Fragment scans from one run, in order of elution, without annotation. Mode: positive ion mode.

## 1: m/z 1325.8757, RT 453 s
<peaks>
pico 397.6752 intens. 0.072
pico 439.1975 intens. 0.123
pico 440.2094 intens. 0.114
pico 495.2691 intens. 0.824
pico 495.9003 intens. 0.073
pico 496.2682 intens. 0.560
pico 497.2654 intens. 0.087
pico 519.2545 intens. 0.078
pico 551.3267 intens. 0.733
pico 552.3288 intens. 0.350
pico 553.3277 intens. 0.075
pico 607.3947 intens. 0.567
pico 608.3936 intens. 0.508
pico 609.3924 intens. 0.080
pico 663.4485 intens. 1.000
pico 664.4528 intens. 0.479
pico 665.4600 intens. 0.099
pico 686.4471 intens. 0.079
</peaks>

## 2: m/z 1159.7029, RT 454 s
<peaks>
pico 226.9473 intens. 0.041
pico 441.2164 intens. 0.073
pico 495.2556 intens. 0.064
pico 496.2448 intens. 0.056
pico 496.2572 intens. 0.041
pico 497.2764 intens. 0.298
pico 498.2849 intens. 0.061
pico 498.3780 intens. 0.046
pico 499.2834 intens. 0.036
pico 505.3457 intens. 0.038
pico 519.2683 intens. 0.041
pico 551.3174 intens. 0.046
pico 655.2418 intens. 0.042
pico 685.4339 intens. 1.000
pico 685.9537 intens. 0.035
pico 686.4338 intens. 0.472
pico 687.4344 intens. 0.083
pico 688.4495 intens. 0.052
</peaks>

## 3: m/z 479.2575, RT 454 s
<peaks>
pico 95.0478 intens. 0.190
pico 122.0356 intens. 0.210
pico 147.1121 intens. 0.222
pico 152.0623 intens. 0.183
pico 190.0706 intens. 0.179
pico 216.0295 intens. 0.175
pico 218.0249 intens. 0.202
pico 219.8745 intens. 0.187
pico 221.0891 intens. 0.183
pico 227.7861 intens. 0.210
pico 251.0477 intens. 0.818
pico 252.0493 intens. 1.000
pico 253.0520 intens. 0.218
pico 267.7064 intens. 0.222
pico 307.1085 intens. 0.829
pico 308.1092 intens. 0.397
pico 365.1724 intens. 0.246
pico 459.8881 intens. 0.206
</peaks>

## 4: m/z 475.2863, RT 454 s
<peaks>
pico 91.0507 intens. 0.032
pico 117.0666 intens. 0.028
pico 147.1154 intens. 0.046
pico 153.0736 intens. 0.050
pico 175.0201 intens. 0.052
pico 193.8014 intens. 0.028
pico 251.0469 intens. 1.000
pico 252.0503 intens. 0.163
pico 307.1093 intens. 0.388
pico 308.1142 intens. 0.117
pico 325.1129 intens. 0.030
pico 345.1582 intens. 0.057
pico 363.1726 intens. 0.306
pico 364.1721 intens. 0.048
pico 365.1721 intens. 0.039
pico 400.9840 intens. 0.029
pico 401.2234 intens. 0.086
pico 473.3376 intens. 0.029
</peaks>

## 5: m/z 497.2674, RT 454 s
<peaks>
pico 194.8919 intens. 0.228
pico 227.0657 intens. 0.132
pico 237.0556 intens. 0.147
pico 238.9779 intens. 0.147
pico 239.1348 intens. 0.165
pico 246.8445 intens. 0.158
pico 274.1635 intens. 0.158
pico 308.1137 intens. 0.206
pico 309.1135 intens. 0.191
pico 309.1730 intens. 0.165
pico 385.1480 intens. 0.261
pico 400.3546 intens. 0.176
pico 441.2122 intens. 1.000
pico 442.2166 intens. 0.287
pico 451.4165 intens. 0.169
pico 476.3811 intens. 0.162
pico 495.2722 intens. 0.147
pico 495.4391 intens. 0.158
</peaks>

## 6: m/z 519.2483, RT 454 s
<peaks>
pico 121.0984 intens. 0.057
pico 139.1444 intens. 0.053
pico 241.0716 intens. 0.056
pico 273.1527 intens. 0.060
pico 307.1013 intens. 0.052
pico 330.8897 intens. 0.076
pico 342.4221 intens. 0.066
pico 345.1937 intens. 0.053
pico 346.1646 intens. 0.080
pico 363.1740 intens. 0.162
pico 363.7754 intens. 0.067
pico 381.2298 intens. 0.060
pico 385.4228 intens. 0.058
pico 432.3845 intens. 0.057
pico 452.8258 intens. 0.053
pico 479.2687 intens. 1.000
pico 480.2688 intens. 0.275
pico 517.3869 intens. 0.070
</peaks>

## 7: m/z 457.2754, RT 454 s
<peaks>
pico 119.0896 intens. 0.094
pico 136.0439 intens. 0.103
pico 153.0112 intens. 0.125
pico 153.0506 intens. 0.116
pico 175.9955 intens. 0.123
pico 183.7793 intens. 0.094
pico 185.0497 intens. 0.107
pico 195.0586 intens. 0.193
pico 206.9629 intens. 0.103
pico 213.0689 intens. 0.131
pico 230.0144 intens. 0.116
pico 233.0308 intens. 0.107
pico 289.0968 intens. 0.893
pico 290.1004 intens. 0.206
pico 345.1575 intens. 0.842
pico 346.1603 intens. 0.258
pico 401.2209 intens. 1.000
pico 402.2268 intens. 0.453
</peaks>

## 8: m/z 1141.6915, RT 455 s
<peaks>
pico 363.1721 intens. 0.043
pico 439.2018 intens. 0.081
pico 479.2647 intens. 1.000
pico 480.2693 intens. 0.360
pico 481.2777 intens. 0.113
pico 483.3549 intens. 0.072
pico 495.2628 intens. 0.207
pico 496.2602 intens. 0.163
pico 497.2697 intens. 0.058
pico 551.3225 intens. 0.138
pico 552.3258 intens. 0.111
pico 607.3864 intens. 0.132
pico 608.3933 intens. 0.089
pico 663.4515 intens. 0.131
pico 664.4514 intens. 0.079
pico 685.4323 intens. 0.781
pico 686.4316 intens. 0.271
pico 687.4389 intens. 0.084
</peaks>

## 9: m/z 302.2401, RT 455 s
<peaks>
pico 92.0257 intens. 0.055
pico 98.1247 intens. 0.058
pico 174.0907 intens. 0.094
pico 175.0893 intens. 0.061
pico 176.1143 intens. 0.066
pico 181.1499 intens. 0.057
pico 189.1488 intens. 0.059
pico 206.1019 intens. 0.064
pico 212.2407 intens. 0.085
pico 230.1533 intens. 0.178
pico 246.1914 intens. 0.097
pico 256.1707 intens. 0.058
pico 264.2043 intens. 0.073
pico 271.1932 intens. 0.066
pico 272.1975 intens. 0.199
pico 273.1932 intens. 0.069
pico 286.2165 intens. 1.000
pico 287.2237 intens. 0.481
</peaks>

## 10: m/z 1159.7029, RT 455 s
<peaks>
pico 226.9457 intens. 0.029
pico 441.2058 intens. 0.068
pico 442.2148 intens. 0.029
pico 495.2606 intens. 0.031
pico 497.2766 intens. 0.375
pico 497.3999 intens. 0.040
pico 498.2853 intens. 0.164
pico 499.3847 intens. 0.043
pico 502.3529 intens. 0.031
pico 519.2633 intens. 0.044
pico 605.4301 intens. 0.030
pico 608.3721 intens. 0.038
pico 661.4922 intens. 0.040
pico 685.1924 intens. 0.032
pico 685.4332 intens. 1.000
pico 686.4327 intens. 0.398
pico 687.4407 intens. 0.116
pico 923.1027 intens. 0.032
</peaks>

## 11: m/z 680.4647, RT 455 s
<peaks>
pico 147.1188 intens. 0.051
pico 251.0434 intens. 0.047
pico 327.0777 intens. 0.152
pico 363.1767 intens. 0.052
pico 383.1403 intens. 0.454
pico 384.1455 intens. 0.096
pico 439.2023 intens. 0.969
pico 440.2060 intens. 0.337
pico 441.2116 intens. 0.067
pico 495.2637 intens. 1.000
pico 496.2675 intens. 0.379
pico 551.3273 intens. 0.566
pico 552.3271 intens. 0.143
pico 553.3299 intens. 0.057
pico 607.3889 intens. 0.216
pico 608.3892 intens. 0.197
pico 609.3931 intens. 0.059
pico 663.4473 intens. 0.063
</peaks>

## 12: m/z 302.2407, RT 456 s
<peaks>
pico 91.0574 intens. 0.145
pico 91.9990 intens. 0.145
pico 109.1019 intens. 0.119
pico 132.0849 intens. 0.131
pico 135.1008 intens. 0.136
pico 136.1137 intens. 0.131
pico 172.1146 intens. 0.109
pico 174.0877 intens. 0.155
pico 213.1477 intens. 0.153
pico 230.1553 intens. 0.240
pico 238.1450 intens. 0.111
pico 258.1827 intens. 0.106
pico 270.8912 intens. 0.111
pico 272.1972 intens. 0.305
pico 273.2158 intens. 0.111
pico 277.1697 intens. 0.111
pico 286.2145 intens. 1.000
pico 287.2236 intens. 0.232
</peaks>

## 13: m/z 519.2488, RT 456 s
<peaks>
pico 110.1042 intens. 0.062
pico 182.8982 intens. 0.061
pico 202.1721 intens. 0.073
pico 225.8439 intens. 0.062
pico 249.7269 intens. 0.095
pico 280.9414 intens. 0.070
pico 302.1304 intens. 0.061
pico 307.1195 intens. 0.089
pico 308.1138 intens. 0.073
pico 423.2212 intens. 0.067
pico 479.2842 intens. 0.073
pico 481.2787 intens. 0.068
pico 483.2569 intens. 0.070
pico 498.3278 intens. 0.059
pico 516.3569 intens. 0.062
pico 516.4059 intens. 0.061
pico 517.4193 intens. 0.087
pico 519.2550 intens. 1.000
</peaks>

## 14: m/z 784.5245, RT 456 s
<peaks>
pico 106.0652 intens. 0.050
pico 110.8804 intens. 0.054
pico 122.0969 intens. 1.000
pico 123.0983 intens. 0.213
pico 124.0861 intens. 0.074
pico 125.0799 intens. 0.048
pico 150.1004 intens. 0.062
pico 307.1044 intens. 0.089
pico 439.1995 intens. 0.144
pico 495.2636 intens. 0.092
pico 496.2758 intens. 0.090
pico 551.3228 intens. 0.059
pico 607.3863 intens. 0.065
pico 663.4475 intens. 0.056
pico 685.4353 intens. 0.113
pico 686.4432 intens. 0.060
pico 769.5693 intens. 0.054
pico 782.2821 intens. 0.059
</peaks>

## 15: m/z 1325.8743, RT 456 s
<peaks>
pico 418.1306 intens. 0.032
pico 439.2074 intens. 0.220
pico 440.2073 intens. 0.042
pico 495.2661 intens. 0.733
pico 496.2683 intens. 0.326
pico 497.2672 intens. 0.070
pico 519.2614 intens. 0.046
pico 551.3241 intens. 0.875
pico 552.3311 intens. 0.303
pico 553.3325 intens. 0.082
pico 607.3885 intens. 0.847
pico 608.3916 intens. 0.614
pico 609.3923 intens. 0.078
pico 663.4502 intens. 1.000
pico 663.7853 intens. 0.038
pico 664.4534 intens. 0.477
pico 665.4584 intens. 0.143
pico 685.4391 intens. 0.095
</peaks>

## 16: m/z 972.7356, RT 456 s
<peaks>
pico 305.3093 intens. 0.136
pico 309.1268 intens. 0.309
pico 310.1332 intens. 0.166
pico 313.2314 intens. 0.245
pico 314.2404 intens. 0.146
pico 439.1988 intens. 0.311
pico 495.2677 intens. 1.000
pico 496.2633 intens. 0.550
pico 497.2783 intens. 0.375
pico 551.3239 intens. 0.691
pico 552.3271 intens. 0.384
pico 607.3896 intens. 0.789
pico 608.3856 intens. 0.368
pico 663.4539 intens. 0.636
pico 664.4587 intens. 0.354
pico 665.4670 intens. 0.146
pico 685.4318 intens. 0.234
pico 686.4280 intens. 0.132
</peaks>

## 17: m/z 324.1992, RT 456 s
<peaks>
pico 83.9931 intens. 0.304
pico 115.0520 intens. 0.270
pico 130.0637 intens. 0.338
pico 157.0732 intens. 0.270
pico 183.0679 intens. 0.311
pico 184.1061 intens. 0.304
pico 189.0979 intens. 0.365
pico 191.9937 intens. 0.345
pico 196.0748 intens. 0.473
pico 198.1230 intens. 0.297
pico 210.0007 intens. 0.358
pico 212.0824 intens. 1.000
pico 221.0834 intens. 0.264
pico 224.1060 intens. 0.588
pico 243.8736 intens. 0.264
pico 252.1004 intens. 0.331
pico 267.9379 intens. 0.277
pico 320.0000 intens. 0.392
</peaks>

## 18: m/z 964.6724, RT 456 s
<peaks>
pico 137.1327 intens. 0.082
pico 149.1388 intens. 0.090
pico 285.1068 intens. 0.071
pico 288.1530 intens. 0.094
pico 298.2234 intens. 0.074
pico 299.2067 intens. 0.216
pico 299.2314 intens. 0.120
pico 300.2245 intens. 0.108
pico 302.2454 intens. 1.000
pico 303.1415 intens. 0.073
pico 303.2498 intens. 0.428
pico 304.2978 intens. 0.185
pico 305.3016 intens. 0.092
pico 343.3364 intens. 0.074
pico 413.3135 intens. 0.073
pico 685.4363 intens. 0.261
pico 686.4329 intens. 0.165
pico 687.4488 intens. 0.073
</peaks>

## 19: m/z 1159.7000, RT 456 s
<peaks>
pico 381.3739 intens. 0.063
pico 441.2220 intens. 0.063
pico 459.3040 intens. 0.065
pico 495.2576 intens. 0.147
pico 495.3351 intens. 0.075
pico 497.2742 intens. 0.443
pico 497.3643 intens. 0.082
pico 498.2781 intens. 0.072
pico 499.2786 intens. 0.088
pico 499.4114 intens. 0.072
pico 520.2630 intens. 0.094
pico 551.3146 intens. 0.068
pico 663.4446 intens. 0.096
pico 685.4304 intens. 1.000
pico 686.4371 intens. 0.876
pico 687.1116 intens. 0.069
pico 687.4401 intens. 0.236
pico 688.4380 intens. 0.177
</peaks>

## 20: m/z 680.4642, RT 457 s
<peaks>
pico 251.0513 intens. 0.093
pico 307.1085 intens. 0.070
pico 327.0785 intens. 0.115
pico 363.1706 intens. 0.038
pico 383.1401 intens. 0.406
pico 384.1411 intens. 0.124
pico 439.2013 intens. 0.812
pico 440.2060 intens. 0.325
pico 441.2033 intens. 0.042
pico 495.2653 intens. 1.000
pico 496.2678 intens. 0.358
pico 497.2737 intens. 0.067
pico 551.3291 intens. 0.521
pico 552.3307 intens. 0.258
pico 607.3901 intens. 0.285
pico 608.3922 intens. 0.153
pico 663.4498 intens. 0.104
pico 664.4512 intens. 0.053
</peaks>

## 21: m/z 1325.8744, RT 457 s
<peaks>
pico 327.0852 intens. 0.046
pico 439.2012 intens. 0.165
pico 495.2643 intens. 0.661
pico 496.2638 intens. 0.312
pico 497.2713 intens. 0.079
pico 519.2567 intens. 0.027
pico 551.3268 intens. 0.584
pico 551.4094 intens. 0.027
pico 552.3307 intens. 0.359
pico 553.3354 intens. 0.078
pico 554.3202 intens. 0.034
pico 607.3880 intens. 0.663
pico 608.3924 intens. 0.429
pico 609.3989 intens. 0.063
pico 663.4518 intens. 1.000
pico 664.4545 intens. 0.404
pico 665.4532 intens. 0.113
pico 685.4260 intens. 0.035
</peaks>

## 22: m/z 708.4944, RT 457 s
<peaks>
pico 138.9169 intens. 0.154
pico 251.0435 intens. 0.167
pico 327.0777 intens. 0.249
pico 383.1523 intens. 0.200
pico 439.2042 intens. 0.593
pico 465.1539 intens. 0.213
pico 495.2693 intens. 1.000
pico 496.2695 intens. 0.321
pico 497.2664 intens. 0.272
pico 551.3230 intens. 0.725
pico 552.3224 intens. 0.174
pico 599.4763 intens. 0.157
pico 607.3878 intens. 0.485
pico 608.3900 intens. 0.285
pico 663.4512 intens. 0.328
pico 664.4573 intens. 0.197
pico 687.4682 intens. 0.190
pico 705.4999 intens. 0.213
</peaks>

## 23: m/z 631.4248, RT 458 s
<peaks>
pico 123.0140 intens. 0.431
pico 227.0450 intens. 0.362
pico 235.2117 intens. 0.328
pico 251.0908 intens. 1.000
pico 284.0326 intens. 0.319
pico 299.0540 intens. 0.336
pico 319.1890 intens. 0.345
pico 335.2127 intens. 0.336
pico 359.0273 intens. 0.336
pico 372.1141 intens. 0.319
pico 497.5509 intens. 0.422
pico 511.4675 intens. 0.328
pico 585.4460 intens. 0.405
pico 588.5419 intens. 0.336
pico 598.3945 intens. 0.353
pico 624.0299 intens. 0.362
pico 628.4329 intens. 0.431
pico 628.7593 intens. 0.715
</peaks>

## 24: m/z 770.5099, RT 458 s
<peaks>
pico 92.0528 intens. 0.132
pico 108.0796 intens. 1.000
pico 109.0799 intens. 0.443
pico 117.0935 intens. 0.138
pico 136.0952 intens. 0.157
pico 177.1144 intens. 0.145
pico 179.0019 intens. 0.166
pico 293.1276 intens. 0.138
pico 439.2046 intens. 0.246
pico 495.2812 intens. 0.188
pico 549.7581 intens. 0.138
pico 551.3199 intens. 0.243
pico 649.9391 intens. 0.163
pico 685.4435 intens. 0.243
pico 685.5024 intens. 0.145
pico 686.4240 intens. 0.188
pico 711.3182 intens. 0.151
pico 715.5103 intens. 0.151
</peaks>

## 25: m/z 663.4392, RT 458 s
<peaks>
pico 147.1168 intens. 0.052
pico 251.0464 intens. 0.075
pico 307.1081 intens. 0.029
pico 327.0788 intens. 0.398
pico 328.0812 intens. 0.076
pico 383.1403 intens. 0.843
pico 384.1428 intens. 0.200
pico 439.2028 intens. 0.943
pico 440.2061 intens. 0.316
pico 441.2090 intens. 0.046
pico 495.2649 intens. 1.000
pico 496.2690 intens. 0.448
pico 497.2668 intens. 0.053
pico 551.3275 intens. 0.490
pico 552.3322 intens. 0.179
pico 553.3301 intens. 0.029
pico 607.3891 intens. 0.125
pico 608.3912 intens. 0.079
</peaks>

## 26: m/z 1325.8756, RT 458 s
<peaks>
pico 383.1407 intens. 0.051
pico 439.2045 intens. 0.128
pico 440.2075 intens. 0.060
pico 493.8683 intens. 0.027
pico 495.2643 intens. 0.682
pico 496.2672 intens. 0.257
pico 497.2651 intens. 0.097
pico 551.3281 intens. 0.896
pico 552.3279 intens. 0.329
pico 553.3352 intens. 0.092
pico 607.3886 intens. 0.850
pico 608.3900 intens. 0.349
pico 609.3931 intens. 0.106
pico 663.4519 intens. 1.000
pico 664.4559 intens. 0.443
pico 665.4493 intens. 0.202
pico 666.4561 intens. 0.042
pico 686.4266 intens. 0.026
</peaks>

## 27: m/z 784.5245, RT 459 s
<peaks>
pico 106.0610 intens. 0.052
pico 107.0725 intens. 0.075
pico 122.0973 intens. 1.000
pico 123.0956 intens. 0.099
pico 124.0872 intens. 0.115
pico 440.1990 intens. 0.034
pico 495.2621 intens. 0.164
pico 496.2767 intens. 0.047
pico 551.3240 intens. 0.076
pico 552.3152 intens. 0.051
pico 607.3885 intens. 0.032
pico 608.3718 intens. 0.042
pico 608.4060 intens. 0.059
pico 663.4442 intens. 0.042
pico 664.4603 intens. 0.036
pico 685.4332 intens. 0.045
pico 737.0027 intens. 0.037
pico 781.5007 intens. 0.040
</peaks>

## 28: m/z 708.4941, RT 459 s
<peaks>
pico 122.0951 intens. 0.149
pico 329.2232 intens. 0.152
pico 363.1821 intens. 0.241
pico 383.1385 intens. 0.488
pico 439.2020 intens. 1.000
pico 440.1973 intens. 0.199
pico 495.2619 intens. 0.798
pico 496.2763 intens. 0.387
pico 551.3268 intens. 0.565
pico 552.3315 intens. 0.312
pico 607.3890 intens. 0.631
pico 608.3965 intens. 0.375
pico 647.4376 intens. 0.202
pico 663.4556 intens. 0.217
pico 669.4501 intens. 0.176
pico 687.4640 intens. 0.173
pico 706.4708 intens. 0.208
pico 706.5131 intens. 0.247
</peaks>

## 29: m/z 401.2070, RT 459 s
<peaks>
pico 131.0781 intens. 0.610
pico 135.0894 intens. 0.610
pico 156.1841 intens. 0.720
pico 157.0933 intens. 0.659
pico 192.1345 intens. 1.000
pico 243.2090 intens. 0.756
pico 248.0942 intens. 0.683
pico 254.0421 intens. 0.732
pico 263.0473 intens. 0.634
pico 264.0328 intens. 0.915
pico 268.2346 intens. 0.585
pico 324.6521 intens. 0.732
pico 325.1442 intens. 0.622
pico 343.1855 intens. 0.634
pico 348.0401 intens. 0.634
pico 354.6847 intens. 0.732
pico 356.1481 intens. 0.634
pico 364.0380 intens. 0.598
</peaks>

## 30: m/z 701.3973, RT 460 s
<peaks>
pico 145.1047 intens. 0.685
pico 243.1065 intens. 0.767
pico 253.1481 intens. 0.534
pico 292.2251 intens. 0.658
pico 297.2789 intens. 0.713
pico 336.2518 intens. 0.576
pico 338.7090 intens. 0.616
pico 363.1838 intens. 0.548
pico 482.0675 intens. 0.576
pico 493.6690 intens. 0.562
pico 505.3011 intens. 0.753
pico 526.3152 intens. 0.671
pico 624.4323 intens. 0.671
pico 677.4573 intens. 0.548
pico 685.4116 intens. 0.616
pico 698.4850 intens. 0.822
pico 698.9796 intens. 0.603
pico 699.4666 intens. 1.000
</peaks>

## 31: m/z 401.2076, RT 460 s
<peaks>
pico 191.1405 intens. 0.469
pico 210.0431 intens. 0.571
pico 227.0269 intens. 0.479
pico 230.0599 intens. 0.684
pico 237.0436 intens. 0.531
pico 248.0658 intens. 0.602
pico 262.0405 intens. 0.643
pico 263.0259 intens. 0.469
pico 264.0520 intens. 0.541
pico 281.0715 intens. 0.479
pico 328.0359 intens. 0.500
pico 344.0301 intens. 0.469
pico 344.6654 intens. 1.000
pico 345.1496 intens. 0.571
pico 346.6599 intens. 0.571
pico 352.6740 intens. 0.888
pico 354.1636 intens. 0.673
pico 398.3860 intens. 0.602
</peaks>

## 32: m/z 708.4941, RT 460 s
<peaks>
pico 93.0732 intens. 0.135
pico 184.8874 intens. 0.152
pico 383.1386 intens. 0.305
pico 439.2039 intens. 0.460
pico 440.1984 intens. 0.287
pico 441.2105 intens. 0.190
pico 494.2308 intens. 0.158
pico 495.2648 intens. 1.000
pico 496.2634 intens. 0.221
pico 551.3244 intens. 0.721
pico 552.3256 intens. 0.164
pico 607.3885 intens. 0.216
pico 608.3849 intens. 0.239
pico 647.4737 intens. 0.138
pico 661.4929 intens. 0.155
pico 664.4721 intens. 0.250
pico 688.4801 intens. 0.135
pico 705.5029 intens. 0.158
</peaks>

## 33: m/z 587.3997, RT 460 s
<peaks>
pico 168.9360 intens. 0.180
pico 207.0862 intens. 0.151
pico 242.1609 intens. 0.166
pico 267.1175 intens. 0.137
pico 269.2231 intens. 0.180
pico 328.3424 intens. 0.126
pico 363.2710 intens. 0.130
pico 378.2204 intens. 0.133
pico 404.2552 intens. 0.151
pico 452.1488 intens. 0.130
pico 519.2740 intens. 0.169
pico 520.2853 intens. 0.151
pico 545.4076 intens. 0.180
pico 550.3693 intens. 0.133
pico 567.3215 intens. 0.216
pico 585.4142 intens. 0.133
pico 585.4969 intens. 0.158
pico 587.4085 intens. 1.000
</peaks>

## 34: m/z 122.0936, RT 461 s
<peaks>
pico 88.8619 intens. 0.040
pico 92.0735 intens. 0.258
pico 106.0672 intens. 1.000
pico 107.0725 intens. 0.331
pico 122.0973 intens. 0.363
</peaks>

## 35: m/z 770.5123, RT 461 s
<peaks>
pico 90.8818 intens. 0.127
pico 93.0578 intens. 0.133
pico 108.0803 intens. 1.000
pico 109.0801 intens. 0.141
pico 111.0943 intens. 0.144
pico 115.0754 intens. 0.125
pico 186.1290 intens. 0.172
pico 265.1984 intens. 0.150
pico 266.1717 intens. 0.133
pico 291.1203 intens. 0.130
pico 312.1974 intens. 0.133
pico 441.7765 intens. 0.158
pico 489.3138 intens. 0.139
pico 495.2547 intens. 0.194
pico 552.3428 intens. 0.127
pico 685.4301 intens. 0.368
pico 686.4415 intens. 0.188
pico 687.4247 intens. 0.130
</peaks>

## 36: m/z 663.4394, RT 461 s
<peaks>
pico 147.1169 intens. 0.052
pico 251.0458 intens. 0.090
pico 307.1076 intens. 0.056
pico 327.0774 intens. 0.301
pico 328.0781 intens. 0.049
pico 383.1390 intens. 0.586
pico 384.1437 intens. 0.186
pico 439.2023 intens. 1.000
pico 440.2048 intens. 0.203
pico 441.2088 intens. 0.044
pico 495.2639 intens. 1.000
pico 496.2663 intens. 0.272
pico 497.2676 intens. 0.051
pico 551.3255 intens. 0.397
pico 552.3293 intens. 0.174
pico 553.3320 intens. 0.026
pico 607.3853 intens. 0.124
pico 608.3939 intens. 0.069
</peaks>

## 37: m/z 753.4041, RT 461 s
<peaks>
pico 94.0651 intens. 0.257
pico 179.1170 intens. 0.098
pico 345.1307 intens. 0.091
pico 436.7701 intens. 0.093
pico 495.2675 intens. 0.138
pico 502.9855 intens. 0.093
pico 551.3229 intens. 0.112
pico 554.8556 intens. 0.094
pico 685.4303 intens. 1.000
pico 686.4342 intens. 0.476
pico 687.4370 intens. 0.135
pico 692.4794 intens. 0.098
pico 692.8251 intens. 0.101
pico 709.3799 intens. 0.105
pico 710.3772 intens. 0.133
pico 711.3810 intens. 0.227
pico 750.9698 intens. 0.089
pico 751.5099 intens. 0.087
</peaks>

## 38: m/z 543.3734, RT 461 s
<peaks>
pico 135.0035 intens. 0.667
pico 139.0692 intens. 0.877
pico 143.0095 intens. 0.614
pico 146.1109 intens. 0.983
pico 186.1234 intens. 0.579
pico 191.1615 intens. 0.579
pico 207.1347 intens. 0.719
pico 220.9234 intens. 1.000
pico 227.1076 intens. 0.790
pico 228.1376 intens. 0.614
pico 241.9686 intens. 0.737
pico 292.2145 intens. 0.983
pico 352.6777 intens. 0.877
pico 404.1107 intens. 0.737
pico 407.2336 intens. 0.649
pico 421.8951 intens. 0.632
pico 507.3607 intens. 0.790
pico 540.4539 intens. 0.772
</peaks>

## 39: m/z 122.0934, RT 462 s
<peaks>
pico 50.7402 intens. 0.520
pico 106.0672 intens. 0.390
pico 107.0745 intens. 1.000
pico 108.2966 intens. 0.050
</peaks>

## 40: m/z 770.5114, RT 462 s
<peaks>
pico 51.0355 intens. 0.122
pico 83.1179 intens. 0.111
pico 93.9932 intens. 0.131
pico 106.0630 intens. 0.111
pico 108.0808 intens. 1.000
pico 109.0759 intens. 0.353
pico 383.1274 intens. 0.242
pico 393.2062 intens. 0.113
pico 526.4516 intens. 0.117
pico 551.3251 intens. 0.147
pico 574.3732 intens. 0.111
pico 596.7100 intens. 0.115
pico 598.2230 intens. 0.108
pico 685.4304 intens. 0.226
pico 686.4282 intens. 0.106
pico 687.4547 intens. 0.120
pico 701.4125 intens. 0.113
pico 726.3649 intens. 0.117
</peaks>

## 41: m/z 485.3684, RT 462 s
<peaks>
pico 108.1227 intens. 0.531
pico 121.0897 intens. 1.000
pico 135.1169 intens. 0.714
pico 150.1466 intens. 0.898
pico 179.1729 intens. 0.755
pico 184.8899 intens. 0.612
pico 196.1191 intens. 0.919
pico 205.1514 intens. 0.694
pico 231.0933 intens. 0.490
pico 278.0926 intens. 0.796
pico 282.1266 intens. 0.857
pico 300.2648 intens. 0.612
pico 327.1926 intens. 0.735
pico 342.1790 intens. 0.633
pico 362.3001 intens. 0.674
pico 415.2901 intens. 0.408
pico 483.3596 intens. 0.796
pico 483.4138 intens. 0.857
</peaks>

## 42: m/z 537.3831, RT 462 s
<peaks>
pico 123.0910 intens. 0.722
pico 171.1184 intens. 0.759
pico 208.0093 intens. 0.852
pico 218.1571 intens. 0.833
pico 225.1353 intens. 1.000
pico 235.2387 intens. 0.870
pico 273.9658 intens. 0.778
pico 283.7973 intens. 0.778
pico 298.3434 intens. 0.759
pico 299.1862 intens. 0.741
pico 307.1080 intens. 0.982
pico 316.0951 intens. 0.889
pico 341.1893 intens. 0.870
pico 364.1702 intens. 0.833
pico 408.7935 intens. 0.852
pico 418.2395 intens. 0.759
pico 419.2460 intens. 0.759
pico 513.4852 intens. 0.944
</peaks>

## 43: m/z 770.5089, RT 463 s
<peaks>
pico 73.8761 intens. 0.140
pico 94.9334 intens. 0.151
pico 104.0719 intens. 0.118
pico 108.0814 intens. 1.000
pico 109.0764 intens. 0.126
pico 110.0974 intens. 0.123
pico 133.0863 intens. 0.123
pico 203.1382 intens. 0.145
pico 384.1380 intens. 0.129
pico 511.1024 intens. 0.123
pico 552.3084 intens. 0.151
pico 647.0848 intens. 0.140
pico 667.3233 intens. 0.140
pico 685.4283 intens. 0.501
pico 686.4276 intens. 0.162
pico 692.4327 intens. 0.129
pico 740.4803 intens. 0.121
pico 752.9570 intens. 0.118
</peaks>

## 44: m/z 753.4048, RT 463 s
<peaks>
pico 94.0641 intens. 0.491
pico 355.0142 intens. 0.150
pico 378.2318 intens. 0.144
pico 685.3385 intens. 0.171
pico 685.4312 intens. 1.000
pico 686.4334 intens. 0.817
pico 686.9723 intens. 0.153
pico 687.4406 intens. 0.320
pico 690.1092 intens. 0.159
pico 691.4048 intens. 0.183
pico 692.8863 intens. 0.177
pico 709.3878 intens. 0.192
pico 710.3800 intens. 0.213
pico 711.3726 intens. 0.168
pico 720.3732 intens. 0.183
pico 721.3708 intens. 0.165
pico 729.3329 intens. 0.162
pico 751.4966 intens. 0.180
</peaks>

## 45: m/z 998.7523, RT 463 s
<peaks>
pico 337.0887 intens. 0.238
pico 337.2344 intens. 0.152
pico 340.2911 intens. 0.169
pico 341.2604 intens. 0.152
pico 349.1471 intens. 0.147
pico 439.2066 intens. 0.390
pico 440.2001 intens. 0.285
pico 495.2644 intens. 1.000
pico 496.2682 intens. 0.316
pico 551.3247 intens. 0.833
pico 552.3253 intens. 0.378
pico 607.3872 intens. 0.886
pico 608.3952 intens. 0.544
pico 609.3868 intens. 0.150
pico 663.4575 intens. 0.677
pico 664.4548 intens. 0.406
pico 665.4630 intens. 0.283
pico 685.4315 intens. 0.542
</peaks>

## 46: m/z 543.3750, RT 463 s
<peaks>
pico 108.0566 intens. 0.217
pico 121.1051 intens. 0.158
pico 151.1458 intens. 0.301
pico 288.2002 intens. 0.266
pico 303.3077 intens. 0.187
pico 308.9492 intens. 0.182
pico 333.2219 intens. 0.148
pico 409.0876 intens. 0.310
pico 414.4025 intens. 0.236
pico 434.2450 intens. 0.158
pico 461.3193 intens. 0.182
pico 470.2627 intens. 0.177
pico 477.9290 intens. 0.197
pico 485.4117 intens. 0.167
pico 499.2699 intens. 0.182
pico 524.5447 intens. 0.148
pico 541.4544 intens. 0.281
pico 543.3829 intens. 1.000
</peaks>

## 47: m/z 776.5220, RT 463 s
<peaks>
pico 114.0896 intens. 0.226
pico 214.0552 intens. 0.130
pico 341.9583 intens. 0.128
pico 383.1323 intens. 0.157
pico 439.2105 intens. 0.236
pico 440.2103 intens. 0.174
pico 441.7637 intens. 0.130
pico 444.8144 intens. 0.142
pico 494.0624 intens. 0.147
pico 495.2669 intens. 1.000
pico 496.2627 intens. 0.216
pico 497.2683 intens. 0.187
pico 551.3300 intens. 0.396
pico 552.3253 intens. 0.319
pico 607.3843 intens. 0.533
pico 608.3806 intens. 0.130
pico 663.4421 intens. 0.251
pico 688.7661 intens. 0.130
</peaks>

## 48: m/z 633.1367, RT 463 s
<peaks>
pico 149.0439 intens. 0.278
pico 174.0759 intens. 0.250
pico 191.0020 intens. 0.273
pico 212.1028 intens. 0.233
pico 225.0578 intens. 0.330
pico 247.2075 intens. 0.273
pico 266.9905 intens. 0.227
pico 281.0413 intens. 0.227
pico 284.0423 intens. 0.278
pico 285.0059 intens. 0.227
pico 320.1138 intens. 0.250
pico 343.8786 intens. 0.227
pico 361.0512 intens. 0.233
pico 564.4036 intens. 0.239
pico 587.3877 intens. 0.239
pico 631.4206 intens. 0.312
pico 631.5595 intens. 0.341
pico 633.1456 intens. 1.000
</peaks>

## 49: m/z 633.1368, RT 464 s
<peaks>
pico 88.9642 intens. 0.563
pico 121.0746 intens. 0.598
pico 223.0668 intens. 0.621
pico 225.0386 intens. 1.000
pico 255.1567 intens. 0.551
pico 267.0216 intens. 0.506
pico 281.0482 intens. 0.781
pico 282.2106 intens. 0.563
pico 286.0126 intens. 0.563
pico 299.0490 intens. 0.850
pico 301.3077 intens. 0.563
pico 360.0312 intens. 0.494
pico 363.2219 intens. 0.621
pico 406.1304 intens. 0.609
pico 449.2250 intens. 0.540
pico 563.4599 intens. 0.529
pico 610.0677 intens. 0.586
pico 631.5001 intens. 0.575
</peaks>

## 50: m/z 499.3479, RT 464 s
<peaks>
pico 90.0470 intens. 0.607
pico 95.0829 intens. 0.640
pico 123.9274 intens. 0.819
pico 154.0225 intens. 0.672
pico 158.9548 intens. 0.623
pico 226.9490 intens. 0.640
pico 255.2139 intens. 0.640
pico 256.1082 intens. 0.689
pico 266.1523 intens. 0.787
pico 289.1642 intens. 0.787
pico 353.1681 intens. 0.869
pico 357.3472 intens. 0.803
pico 380.1507 intens. 0.689
pico 411.0670 intens. 0.656
pico 425.2506 intens. 0.672
pico 448.3943 intens. 0.803
pico 488.9927 intens. 0.623
pico 497.4930 intens. 1.000
</peaks>

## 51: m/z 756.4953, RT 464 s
<peaks>
pico 94.0656 intens. 0.577
pico 101.0645 intens. 0.251
pico 186.0504 intens. 0.235
pico 462.1281 intens. 0.204
pico 495.2686 intens. 0.263
pico 496.3040 intens. 0.204
pico 551.3383 intens. 0.216
pico 647.4260 intens. 0.235
pico 662.4219 intens. 0.204
pico 670.9613 intens. 0.239
pico 685.4315 intens. 1.000
pico 686.4365 intens. 0.674
pico 687.4303 intens. 0.404
pico 691.4058 intens. 0.212
pico 691.9149 intens. 0.247
pico 692.4062 intens. 0.216
pico 692.9079 intens. 0.282
pico 752.3773 intens. 0.227
</peaks>

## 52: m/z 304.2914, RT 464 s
<peaks>
pico 150.0858 intens. 0.306
pico 152.0625 intens. 0.370
pico 164.1151 intens. 0.370
pico 171.0848 intens. 0.398
pico 172.1069 intens. 0.315
pico 181.1100 intens. 0.343
pico 201.1518 intens. 0.491
pico 212.2396 intens. 1.000
pico 213.2384 intens. 0.269
pico 214.2301 intens. 0.333
pico 214.8773 intens. 0.185
pico 242.1486 intens. 0.333
pico 248.2509 intens. 0.102
pico 286.2036 intens. 0.380
pico 286.2271 intens. 0.324
pico 302.1997 intens. 0.361
pico 302.2516 intens. 0.111
pico 304.2937 intens. 0.361
</peaks>

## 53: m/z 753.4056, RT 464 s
<peaks>
pico 94.0675 intens. 0.298
pico 271.1534 intens. 0.103
pico 383.1408 intens. 0.156
pico 419.2181 intens. 0.105
pico 423.1640 intens. 0.101
pico 451.1930 intens. 0.115
pico 647.4194 intens. 0.265
pico 648.4083 intens. 0.119
pico 685.4279 intens. 1.000
pico 686.4367 intens. 0.589
pico 687.4249 intens. 0.168
pico 691.4358 intens. 0.129
pico 709.3679 intens. 0.164
pico 711.3814 intens. 0.125
pico 750.1422 intens. 0.127
pico 750.4962 intens. 0.113
pico 750.5347 intens. 0.142
pico 751.8167 intens. 0.101
</peaks>

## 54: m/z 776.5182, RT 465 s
<peaks>
pico 114.0923 intens. 0.472
pico 118.0863 intens. 0.205
pico 161.1353 intens. 0.205
pico 239.1167 intens. 0.231
pico 274.8696 intens. 0.240
pico 383.1273 intens. 0.314
pico 398.7796 intens. 0.249
pico 409.2571 intens. 0.275
pico 439.1984 intens. 0.341
pico 440.2035 intens. 0.341
pico 495.2644 intens. 0.725
pico 496.2672 intens. 0.310
pico 497.2772 intens. 0.288
pico 551.3256 intens. 1.000
pico 607.3932 intens. 0.572
pico 608.3934 intens. 0.441
pico 663.4430 intens. 0.410
pico 719.4981 intens. 0.205
</peaks>

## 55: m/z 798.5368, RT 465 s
<peaks>
pico 51.9755 intens. 0.087
pico 69.9073 intens. 0.090
pico 97.8726 intens. 0.070
pico 133.0772 intens. 0.070
pico 134.0934 intens. 0.184
pico 136.1108 intens. 1.000
pico 137.1100 intens. 0.366
pico 138.0892 intens. 0.247
pico 138.1190 intens. 0.080
pico 374.2556 intens. 0.080
pico 385.7320 intens. 0.069
pico 435.2912 intens. 0.072
pico 467.8190 intens. 0.095
pico 685.4038 intens. 0.185
pico 685.4545 intens. 0.086
pico 686.4322 intens. 0.116
pico 687.4171 intens. 0.070
pico 796.5451 intens. 0.115
</peaks>

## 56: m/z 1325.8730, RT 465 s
<peaks>
pico 363.1714 intens. 0.018
pico 383.1401 intens. 0.028
pico 439.2032 intens. 0.158
pico 440.2027 intens. 0.042
pico 495.2654 intens. 0.826
pico 496.2693 intens. 0.336
pico 497.2690 intens. 0.060
pico 551.3273 intens. 1.000
pico 552.3301 intens. 0.319
pico 553.3329 intens. 0.089
pico 554.3402 intens. 0.025
pico 607.3889 intens. 0.828
pico 608.3912 intens. 0.314
pico 609.3994 intens. 0.069
pico 663.4515 intens. 0.906
pico 664.4562 intens. 0.338
pico 665.4587 intens. 0.119
pico 666.4617 intens. 0.027
</peaks>

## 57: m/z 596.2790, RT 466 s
<peaks>
pico 51.0626 intens. 0.458
pico 127.0398 intens. 0.578
pico 149.1096 intens. 0.554
pico 283.2649 intens. 0.554
pico 306.7668 intens. 0.470
pico 340.3595 intens. 0.554
pico 401.0962 intens. 0.542
pico 401.9856 intens. 0.566
pico 439.1992 intens. 0.494
pico 450.0395 intens. 0.518
pico 469.2515 intens. 0.494
pico 497.2577 intens. 0.554
pico 497.2688 intens. 0.542
pico 498.2716 intens. 1.000
pico 509.2821 intens. 0.699
pico 510.2752 intens. 0.482
pico 553.4228 intens. 0.530
pico 576.4987 intens. 0.470
</peaks>

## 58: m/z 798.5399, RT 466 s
<peaks>
pico 60.0163 intens. 0.106
pico 120.0801 intens. 0.113
pico 133.0727 intens. 0.122
pico 134.0971 intens. 0.205
pico 136.0720 intens. 0.101
pico 136.1107 intens. 1.000
pico 137.1087 intens. 0.283
pico 139.0511 intens. 0.111
pico 140.1018 intens. 0.129
pico 183.0760 intens. 0.131
pico 374.2518 intens. 0.175
pico 440.2468 intens. 0.115
pico 495.2622 intens. 0.122
pico 607.3826 intens. 0.184
pico 685.4374 intens. 0.184
pico 686.0219 intens. 0.108
pico 686.4389 intens. 0.247
pico 795.5387 intens. 0.166
</peaks>

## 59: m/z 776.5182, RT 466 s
<peaks>
pico 109.0747 intens. 0.135
pico 114.0920 intens. 0.273
pico 327.0851 intens. 0.209
pico 366.1866 intens. 0.162
pico 439.2020 intens. 0.410
pico 440.2123 intens. 0.207
pico 495.2676 intens. 1.000
pico 495.3334 intens. 0.157
pico 496.2663 intens. 0.433
pico 497.2693 intens. 0.160
pico 551.3287 intens. 0.325
pico 552.3365 intens. 0.510
pico 607.3881 intens. 0.344
pico 608.3749 intens. 0.187
pico 623.4134 intens. 0.138
pico 663.4457 intens. 0.309
pico 664.4680 intens. 0.157
pico 750.5129 intens. 0.143
</peaks>

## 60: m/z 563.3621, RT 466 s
<peaks>
pico 134.0872 intens. 0.453
pico 156.0398 intens. 0.411
pico 163.1095 intens. 0.537
pico 238.0683 intens. 0.463
pico 275.2822 intens. 0.442
pico 348.0660 intens. 0.516
pico 369.2112 intens. 0.379
pico 427.2436 intens. 0.379
pico 447.2992 intens. 0.463
pico 463.2626 intens. 0.347
pico 507.3435 intens. 0.368
pico 515.3232 intens. 0.526
pico 518.3323 intens. 0.421
pico 519.3615 intens. 0.474
pico 533.3479 intens. 0.347
pico 560.4496 intens. 0.379
pico 561.3487 intens. 0.663
pico 561.3828 intens. 1.000
</peaks>

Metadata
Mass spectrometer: maXis
Run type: standard
Dose: 10 µM
Extract: methanol
Project: NIH Pharmacologically Active Library
Repository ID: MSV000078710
